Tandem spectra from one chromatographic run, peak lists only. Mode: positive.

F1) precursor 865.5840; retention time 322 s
165.0441  11, 183.0184  13, 184.0527  12, 185.0377  6, 210.0201  7, 211.0539  35, 228.0328  10, 237.0337  30, 251.0503  25, 269.0646  46, 283.0418  8, 297.0591  90, 298.0621  13, 315.0711  73, 316.0743  13, 463.3072  7, 487.3120  7, 505.3252  21, 506.3260  10, 523.3345  75, 524.3379  16, 533.3214  17, 549.3151  8, 551.3322  62, 552.3337  19, 569.3411  100, 570.3467  35, 571.3378  9

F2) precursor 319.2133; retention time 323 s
93.0391  4, 95.0561  7, 97.0340  14, 107.0568  5, 109.0721  7, 123.0899  3, 125.9970  4, 136.9063  4, 147.0931  4, 149.0749  4, 175.0657  3, 183.0752  3, 184.9859  4, 185.0805  4, 209.1194  3, 215.0607  3, 225.1441  3, 319.2137  100

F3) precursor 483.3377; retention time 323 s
84.0133  20, 97.9941  19, 125.0085  9, 141.0413  21, 167.0238  7, 171.0185  88, 172.0215  7, 211.0534  22, 239.0512  15, 270.2658  7, 282.2671  5, 293.2709  21, 298.2614  10, 310.3002  7, 320.2841  7, 341.2944  40, 342.2979  7, 364.2769  6, 366.2870  5, 367.2883  12, 375.2908  7, 382.2886  5, 396.3027  22, 417.3043  7, 435.3165  39, 436.3197  9, 463.3127  19, 481.3233  100

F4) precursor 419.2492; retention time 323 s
81.0385  14, 83.0529  8, 84.0113  6, 91.0239  7, 93.0402  10, 95.0555  28, 97.9946  6, 98.9545  62, 105.0414  47, 107.0576  7, 109.0742  13, 121.0739  17, 122.0702  11, 123.0897  7, 127.0058  8, 135.0936  19, 149.1112  6, 153.1040  6, 154.9874  100, 163.1294  6, 185.0781  17, 186.0852  7, 247.2290  8, 265.2367  12, 321.1341  8, 377.2613  6, 400.2986  6, 417.2808  6

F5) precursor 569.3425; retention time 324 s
124.0126  16, 138.0282  11, 165.0440  63, 166.0475  10, 180.0086  16, 183.0204  45, 185.0350  17, 209.0378  35, 210.0230  22, 211.0530  74, 223.0538  17, 228.0338  39, 237.0336  62, 238.0371  10, 251.0506  100, 252.0544  11, 265.0316  14, 269.0634  78, 270.0674  10, 297.0587  75, 298.0617  13, 315.0705  48, 487.3136  11, 505.3249  23, 523.3333  18, 533.3228  11, 551.3282  17, 569.3397  11

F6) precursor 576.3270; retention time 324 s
95.0557  9, 113.0068  61, 137.9937  10, 138.9900  10, 164.0121  100, 165.0127  10, 180.0448  52, 206.0266  14, 208.0176  67, 208.0411  34, 209.0244  53, 210.0320  41, 234.0345  14, 251.0526  10, 331.2524  12, 349.2654  17, 364.2763  13, 400.2776  11, 418.2886  29, 428.2739  28, 429.2768  11, 445.2984  22, 446.2851  98, 447.2885  26, 540.3040  9, 558.3162  66, 559.3188  24, 576.3275  17

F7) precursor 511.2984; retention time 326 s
97.9942  29, 100.0100  4, 128.0086  6, 129.0160  22, 142.0261  11, 181.0406  13, 225.0336  100, 226.0363  9, 227.0491  29, 239.0494  5, 251.0513  31, 321.3041  13, 349.2668  4, 433.2641  15

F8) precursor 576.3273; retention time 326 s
95.0567  23, 113.0063  81, 164.0117  93, 180.0460  42, 206.0269  23, 208.0174  90, 208.0447  30, 209.0250  57, 210.0328  53, 234.0329  36, 254.0639  28, 349.2640  26, 367.2889  36, 400.2750  34, 418.2904  42, 419.2886  24, 428.2714  31, 446.2873  100, 447.2926  22, 448.3016  25, 450.3280  23, 478.3216  24, 542.3221  44, 558.3142  77, 560.3304  39, 574.3139  28, 574.3836  26, 576.3292  69

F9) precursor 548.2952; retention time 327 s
95.0546  6, 113.0070  39, 124.0129  15, 137.9938  10, 138.9895  20, 151.0265  9, 152.0103  13, 164.0116  8, 165.0433  11, 168.0055  9, 170.0240  11, 180.0084  7, 182.0262  7, 184.0530  100, 194.0257  10, 208.0168  62, 209.0248  31, 210.0319  17, 221.0392  7, 234.0343  7, 294.0581  8, 308.0399  22, 322.0555  10, 351.2554  14, 505.3239  8, 530.2836  19, 531.2855  6, 548.2942  9

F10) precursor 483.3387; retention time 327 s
84.0129  100, 85.9933  14, 95.0556  14, 97.9937  16, 102.0260  24, 109.0736  15, 113.9912  66, 125.0084  8, 128.0082  19, 135.0928  9, 141.0414  12, 144.0043  17, 171.0183  37, 180.0081  8, 211.0538  10, 270.2654  17, 293.2722  22, 294.2718  8, 318.2662  9, 320.2837  13, 336.2794  10, 349.2699  12, 364.2764  24, 382.2867  25, 396.3025  9, 435.3157  18, 463.3120  8, 481.3230  29

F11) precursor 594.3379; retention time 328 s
113.0070  51, 124.0121  8, 137.9940  11, 138.9890  20, 151.0268  10, 152.0103  14, 165.0087  8, 165.0439  8, 170.0225  12, 180.0087  11, 182.0236  8, 208.0170  66, 209.0251  38, 210.0279  37, 211.0349  8, 228.0317  8, 237.0344  36, 255.0470  16, 304.0437  8, 308.0406  45, 322.0560  100, 323.0582  14, 340.0675  69, 341.0710  12, 558.3156  17, 559.3188  16, 576.3286  14, 577.3305  9

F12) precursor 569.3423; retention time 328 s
124.0133  17, 138.0207  12, 152.0116  15, 165.0438  64, 183.0189  30, 184.0251  15, 185.0348  13, 209.0403  20, 210.0233  21, 211.0535  70, 212.0357  12, 223.0536  12, 228.0297  12, 237.0336  59, 238.0383  12, 251.0509  100, 252.0542  14, 269.0620  75, 297.0596  60, 298.0659  12, 315.0716  39, 439.3127  12, 487.3117  23, 505.3215  21, 523.3326  19, 533.3199  12, 566.3693  15, 567.3695  16

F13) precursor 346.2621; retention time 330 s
127.0086  4, 145.0406  5, 171.0596  9, 185.0791  4, 187.0919  100, 188.0953  16, 199.0916  8, 213.1085  12, 214.1119  4, 227.1297  8, 269.1770  15, 329.1993  12

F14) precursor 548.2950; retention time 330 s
104.0783  22, 184.0531  100, 185.0568  4, 532.3724  6

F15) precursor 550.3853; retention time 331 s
104.0783  24, 124.9732  4, 138.0173  4, 165.0440  6, 184.0530  100, 185.0557  6, 211.0535  5, 503.3082  5, 532.3752  5, 550.3854  22

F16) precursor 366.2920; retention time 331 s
67.0198  4, 81.0383  9, 86.0289  100, 87.0133  26, 93.0396  4, 95.0555  16, 104.0417  32, 107.0577  5, 109.0737  7, 161.1110  5

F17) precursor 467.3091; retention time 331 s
81.0374  4, 84.0136  4, 95.0571  3, 97.9928  4, 98.9794  3, 102.0263  3, 109.0728  3, 115.0232  12, 121.0737  4, 142.0267  3, 171.0204  5, 279.2565  3, 293.2712  3, 294.2722  3, 306.3026  11, 307.3067  4, 320.2844  3, 324.3128  3, 349.2658  10, 366.2956  8, 367.2903  3, 401.3095  3, 421.3756  6, 447.3224  3, 449.3237  3, 450.3040  3, 465.2930  14, 467.3092  100

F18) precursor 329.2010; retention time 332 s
95.0570  12, 107.0553  12, 109.0739  16, 121.0738  6, 123.0525  7, 135.0904  8, 147.0574  8, 149.0722  60, 151.0893  6, 157.0432  8, 157.0751  6, 159.0931  7, 161.0762  10, 161.1110  7, 171.0595  10, 172.0646  7, 175.0917  56, 187.0916  92, 188.0941  6, 189.1068  25, 201.1083  8, 213.1098  11, 227.1252  14, 253.1798  17, 269.1744  9, 271.1913  100, 272.1956  9, 282.3032  6

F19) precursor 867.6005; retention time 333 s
165.0440  7, 183.0200  5, 185.0353  4, 211.0537  18, 228.0338  4, 237.0348  17, 251.0514  31, 269.0633  41, 270.0665  6, 283.0431  5, 297.0598  100, 298.0632  13, 315.0714  66, 316.0747  9, 463.3131  5, 505.3247  14, 506.3282  4, 523.3355  50, 524.3387  16, 533.3202  11, 551.3315  53, 552.3348  18, 569.3423  72, 570.3456  26, 571.3483  5

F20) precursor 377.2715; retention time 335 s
81.0387  5, 83.0549  5, 95.0554  12, 97.9942  35, 99.0017  14, 109.0738  8, 115.0229  100, 116.0265  6, 121.0748  4, 123.0900  5, 133.0762  7, 141.0054  6, 147.0922  4, 183.0552  6, 197.0735  7, 211.0894  7, 245.2112  4, 377.2723  5

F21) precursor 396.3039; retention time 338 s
67.0209  8, 79.0220  10, 81.0378  23, 84.0131  50, 91.0247  9, 93.0406  17, 95.0552  42, 99.0147  20, 102.0259  76, 105.0416  10, 107.0579  17, 109.0727  25, 116.0433  38, 117.0277  80, 119.0580  16, 121.0743  17, 123.0901  8, 131.0610  8, 133.0761  16, 134.0560  100, 135.0922  15, 149.1090  10, 150.0319  11, 168.0430  8, 171.0957  9, 175.1281  9, 378.2906  40, 379.2928  12

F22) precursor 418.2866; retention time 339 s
81.0382  4, 84.0154  18, 98.9555  5, 102.0286  4, 105.0410  12, 109.0727  7, 118.0572  4, 128.9924  19, 135.0916  6, 138.9773  9, 147.0206  16, 154.9859  13, 156.9899  7, 175.0899  4, 175.1283  4, 185.0627  17, 186.0845  7, 187.1297  4, 259.1410  4, 293.2566  4, 355.2144  4, 364.2765  17, 372.3102  5, 373.3181  5, 380.3094  4, 415.2909  6, 416.2843  18, 418.2870  100

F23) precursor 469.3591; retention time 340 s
69.9943  6, 81.0377  7, 83.0543  9, 84.0128  78, 85.0169  5, 85.0696  10, 95.0556  25, 97.0720  18, 102.0262  11, 109.0732  19, 111.0893  12, 123.0902  8, 205.0643  6, 216.0324  19, 281.2693  16, 297.3030  7, 304.2883  8, 322.3003  66, 323.3024  13, 324.3169  11, 340.3115  18, 350.2946  13, 366.2908  43, 367.2940  14, 368.3063  74, 369.3101  18, 466.3818  8, 467.3073  100

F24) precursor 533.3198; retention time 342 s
95.0197  5, 113.0066  4, 139.0256  11, 185.0354  20, 186.0350  14, 231.0600  32, 232.0630  5, 291.2560  10, 331.2526  5, 349.2639  4, 425.3102  5, 428.2742  6, 441.3059  9, 443.3217  13, 444.3247  4, 469.3019  8, 487.3128  100, 488.3166  35, 489.3192  7, 533.3190  17

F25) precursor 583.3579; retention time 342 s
102.0258  8, 165.0437  38, 197.0368  16, 198.0440  9, 199.0515  8, 209.0379  8, 210.0219  9, 211.0534  15, 223.0541  11, 225.0698  7, 228.0337  6, 237.0346  25, 251.0512  71, 252.0534  9, 269.0628  44, 270.0664  5, 283.0792  39, 284.0815  6, 311.0759  100, 312.0788  16, 329.0869  28, 463.3119  8, 487.3128  5, 505.3242  7, 523.3342  7, 547.3356  7, 565.3480  10, 583.3578  5

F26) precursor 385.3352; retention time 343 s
84.0130  100, 84.9970  6, 85.0150  4, 98.0309  83, 99.0148  89, 100.0155  5, 102.0264  17, 116.0426  23, 117.0274  27, 134.0560  18, 252.2545  19, 254.2696  26, 270.2654  92, 271.2693  15, 385.3345  8

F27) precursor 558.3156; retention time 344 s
95.0194  9, 97.9941  6, 113.0068  37, 137.9938  14, 208.0173  7, 210.0331  100, 211.0357  11, 277.2392  6, 279.2549  11, 280.0432  8, 291.2559  24, 292.2594  6, 320.0768  20, 331.2530  53, 332.2555  14, 349.2644  9, 357.2698  5, 400.2778  8, 403.2888  20, 404.2913  6, 428.2733  24, 429.2777  8, 446.2848  16, 447.2895  4, 461.2961  5, 473.2967  4, 540.3063  6, 558.3154  80

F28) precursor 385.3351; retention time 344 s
84.0129  100, 85.0166  5, 98.0305  69, 99.0149  80, 100.0181  4, 102.0261  10, 116.0425  25, 117.0273  28, 134.0556  13, 210.2036  4, 252.2546  16, 253.2570  5, 254.2695  21, 270.2658  77, 271.2682  15, 385.3345  9

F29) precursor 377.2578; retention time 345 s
79.0204  1, 84.0150  1, 93.0389  1, 95.0540  1, 107.0569  1, 109.0721  2, 119.0581  1, 121.0739  1, 127.0056  1, 130.9761  5, 148.9893  3, 149.9960  1, 157.0784  2, 158.0793  1, 167.0033  2, 223.1333  1, 234.1208  1, 235.1321  1, 236.1355  1, 319.1840  4, 320.1865  3, 320.3173  1, 337.1949  12, 338.1989  5, 355.2090  2, 356.2056  1, 375.2905  1, 377.2570  100

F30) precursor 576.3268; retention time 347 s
113.0068  65, 124.0130  16, 137.9936  13, 138.9893  32, 151.0265  11, 152.0107  23, 164.0126  9, 168.0078  14, 170.0229  16, 180.0086  12, 182.0240  8, 194.0255  11, 196.0056  11, 206.0263  10, 208.0169  100, 209.0249  48, 210.0312  27, 221.0392  10, 294.0609  11, 308.0395  42, 322.0569  16, 379.2877  21, 418.2886  8, 428.2737  10, 446.2832  10, 558.3153  38, 559.3181  15, 576.3276  14

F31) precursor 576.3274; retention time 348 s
95.0561  8, 113.0068  58, 124.0128  15, 137.9942  16, 138.0313  8, 138.9892  36, 151.0262  14, 152.0108  18, 164.0118  9, 168.0071  13, 170.0231  14, 180.0088  12, 194.0253  11, 196.0053  8, 206.0267  7, 208.0171  100, 209.0242  47, 210.0311  23, 294.0587  10, 308.0391  48, 322.0563  14, 379.2863  15, 418.2882  9, 428.2741  8, 446.2823  9, 558.3156  39, 559.3159  16, 576.3280  18

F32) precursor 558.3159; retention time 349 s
113.0070  55, 137.9939  24, 203.0234  10, 206.0262  28, 208.0173  22, 209.0253  24, 210.0326  100, 211.0362  10, 249.0317  23, 279.2551  20, 280.0438  10, 291.2552  27, 320.0731  15, 331.2532  72, 332.2548  21, 349.2649  12, 354.3271  13, 400.2776  10, 400.3352  14, 403.2884  23, 428.2726  19, 429.3022  10, 446.2854  21, 448.2986  14, 513.3285  18, 542.3176  12, 556.3746  10, 558.3141  81

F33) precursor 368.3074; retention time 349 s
81.0389  7, 83.0545  6, 86.0288  100, 87.0135  22, 93.0405  6, 95.0556  9, 97.0366  4, 104.0427  26, 107.0583  6, 121.0737  10, 135.0919  8, 309.2683  4

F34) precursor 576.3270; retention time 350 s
113.0069  67, 124.0129  17, 137.9932  15, 138.9893  34, 151.0272  19, 152.0110  19, 164.0125  8, 165.0089  8, 168.0075  12, 170.0236  13, 180.0090  8, 194.0263  9, 196.0052  8, 208.0170  100, 209.0239  56, 210.0316  33, 221.0382  8, 234.0335  9, 280.0433  9, 294.0598  12, 306.0608  8, 308.0392  41, 322.0556  19, 379.2874  25, 418.2900  10, 558.3154  37, 559.3194  15, 576.3286  14

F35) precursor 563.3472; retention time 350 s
113.0069  1, 137.9935  1, 165.0436  1, 178.0293  1, 180.0102  1, 194.0265  1, 206.0263  5, 207.0287  1, 208.0173  5, 209.0247  9, 210.0281  1, 224.0391  1, 301.1071  1, 400.2819  1, 430.2889  2, 431.2921  1, 433.2807  5, 434.2847  1, 461.2755  1, 489.2731  1, 542.3220  1, 543.3253  1, 545.3371  3, 546.3389  1, 561.3245  1, 563.3475  100

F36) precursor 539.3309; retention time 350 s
97.9944  18, 102.0085  8, 129.0161  11, 131.0383  11, 132.0221  13, 149.0507  100, 165.0442  15, 184.0754  9, 209.0372  12, 223.0540  7, 225.0338  89, 226.0358  10, 227.0500  20, 237.0348  22, 251.0517  15, 261.1125  23, 263.2226  13, 292.2514  20, 317.2371  8, 334.2632  54, 335.2672  10, 352.2541  15, 411.2967  57, 412.2975  9, 459.2803  8, 461.2960  11, 523.3544  53, 524.3574  12

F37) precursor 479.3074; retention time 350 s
97.9942  33, 225.0337  100, 226.0373  11

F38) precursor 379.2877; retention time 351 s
69.0357  7, 93.0393  6, 95.0543  9, 97.9945  41, 99.0025  11, 107.0569  6, 111.0894  4, 115.0228  100, 116.0233  6, 118.0605  5, 121.0754  5, 135.0930  5, 142.0540  5, 149.1084  4, 157.0778  42, 158.0829  6, 159.0931  24, 171.0953  4, 183.0552  5, 197.0736  7, 211.0882  5, 211.1311  6, 251.1673  4, 253.1785  6, 331.2737  5, 364.3146  5, 377.3128  22, 379.2865  16

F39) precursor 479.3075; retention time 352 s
97.9940  38, 116.0070  5, 142.0620  6, 184.0766  8, 202.0882  51, 220.1008  6, 225.0336  100, 226.0370  11

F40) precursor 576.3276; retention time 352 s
113.0065  68, 124.0135  31, 138.9897  28, 151.0264  22, 152.0103  19, 165.0437  19, 170.0225  20, 181.0378  20, 184.0516  46, 206.0130  20, 208.0183  98, 209.0251  45, 210.0307  46, 233.0733  23, 237.0329  19, 308.0407  50, 322.0577  25, 349.2650  24, 446.2836  21, 485.3689  24, 529.3622  100, 530.3615  45, 531.3680  21, 558.3157  36, 573.3138  67, 573.3652  23, 574.3151  58, 576.3242  24

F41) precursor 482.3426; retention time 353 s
97.9941  28, 116.0068  4, 124.0496  4, 129.0162  8, 142.0263  5, 142.0621  8, 181.0400  8, 184.0767  11, 202.0887  60, 203.0921  8, 220.1003  6, 225.0335  81, 226.0369  9, 227.0477  6, 239.0503  5, 293.2727  4, 320.2836  18, 366.2912  9, 378.2935  4, 417.3052  21, 418.3075  5, 421.2993  20, 422.3040  6, 445.3003  5, 463.3119  100, 464.3152  29, 465.3183  5

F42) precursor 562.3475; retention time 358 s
113.0071  15, 138.9892  5, 150.0320  4, 152.0112  8, 170.0233  14, 208.0171  100, 209.0245  63, 210.0305  12, 221.0389  14, 350.2962  25, 351.3001  6, 404.3092  17, 405.3132  6, 432.3055  18, 433.3075  5, 450.3160  6, 544.3358  22, 545.3391  7, 562.3486  9

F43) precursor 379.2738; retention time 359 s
84.0134  10, 91.0239  3, 95.0554  4, 97.9948  3, 102.0247  3, 109.0014  3, 109.0740  4, 115.0221  7, 124.0199  3, 145.0700  3, 149.1092  3, 157.0786  6, 159.0962  11, 188.9778  3, 196.0974  3, 210.1246  3, 211.1279  3, 225.1449  3, 251.1644  7, 252.1735  4, 315.2793  3, 322.2605  3, 332.2795  3, 337.1961  11, 376.3116  3, 377.2556  6, 377.3125  4, 379.2733  100

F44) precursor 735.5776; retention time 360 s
379.2739  100, 380.2769  27, 451.3132  23, 452.3167  36, 453.3207  8, 599.5035  20

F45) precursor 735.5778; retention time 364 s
379.2741  100, 380.2772  26, 599.5026  21

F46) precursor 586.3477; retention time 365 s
95.0193  9, 99.0148  17, 113.0068  37, 137.9930  12, 208.0161  7, 210.0325  100, 211.0348  9, 226.0546  89, 227.0562  16, 280.0438  7, 305.2706  7, 307.2877  9, 319.2894  22, 320.0773  22, 320.2921  9, 329.0869  26, 331.0992  8, 359.2859  56, 360.2890  16, 428.3067  7, 431.3228  19, 456.3065  18, 457.3123  9, 464.3354  13, 474.3179  16, 567.3640  22, 568.3591  11, 586.3472  92

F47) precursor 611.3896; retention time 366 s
102.0261  8, 165.0439  30, 197.0367  17, 198.0434  10, 199.0514  7, 209.0365  7, 210.0215  6, 211.0533  14, 223.0549  9, 225.0683  5, 226.0543  8, 228.0336  5, 237.0341  24, 251.0513  63, 252.0535  8, 269.0632  39, 270.0642  6, 283.0794  41, 284.0834  5, 311.0757  100, 312.0786  13, 329.0872  32, 491.3432  8, 533.3568  6, 551.3665  7, 575.3685  5, 593.3774  11, 611.3875  6

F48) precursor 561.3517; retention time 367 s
95.0192  4, 139.0257  11, 165.0434  6, 185.0354  21, 186.0352  15, 211.0535  5, 231.0598  39, 232.0631  6, 237.0344  6, 319.2884  13, 359.2862  4, 377.2975  4, 453.3415  5, 456.3052  6, 469.3377  9, 471.3534  15, 472.3572  4, 497.3330  8, 515.3445  100, 516.3480  36, 517.3542  7, 561.3519  16

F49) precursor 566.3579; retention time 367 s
102.0263  8, 124.0133  12, 139.0251  9, 165.0440  45, 185.0346  15, 191.0253  12, 197.0365  19, 198.0424  9, 199.0526  9, 209.0376  26, 211.0528  23, 223.0536  23, 225.0699  9, 231.0596  8, 237.0346  72, 238.0367  8, 265.0301  8, 269.0625  35, 403.2776  8, 435.2959  14, 445.2990  14, 487.3122  32, 488.3179  10, 505.3245  13, 517.3519  18, 533.3175  7, 547.3392  20, 566.3654  100

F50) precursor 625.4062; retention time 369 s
144.0775  12, 197.0360  5, 207.0949  16, 210.0220  9, 228.0339  6, 239.0876  10, 240.0941  7, 253.1036  4, 279.0840  12, 293.1009  22, 311.1123  12, 325.1305  8, 353.1254  40, 354.1282  7, 371.1368  10, 463.3146  5, 477.9855  5, 540.0051  16, 558.0163  4, 607.3929  7, 622.0295  100, 623.0317  25, 625.4075  6

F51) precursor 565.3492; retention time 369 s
95.0542  24, 110.0322  22, 113.0063  28, 139.0252  45, 165.0438  59, 184.0534  41, 185.0365  69, 191.0252  42, 209.0362  28, 211.0531  66, 223.0531  42, 225.0325  77, 225.0688  21, 227.0504  27, 231.0611  35, 237.0355  46, 251.0502  36, 269.0656  24, 291.2547  22, 428.2753  30, 487.3140  100, 488.3160  26, 489.3297  35, 516.3452  23, 517.3569  20, 519.3375  21, 533.3169  37, 547.3410  31

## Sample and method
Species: Amanita gemmata
Mass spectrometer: impact HD
Material: mushroom fruiting body tissue
Extract: methanol
Setting: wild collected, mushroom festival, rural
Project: Mount Pisgah Mushrooms 2019 Samples
MassIVE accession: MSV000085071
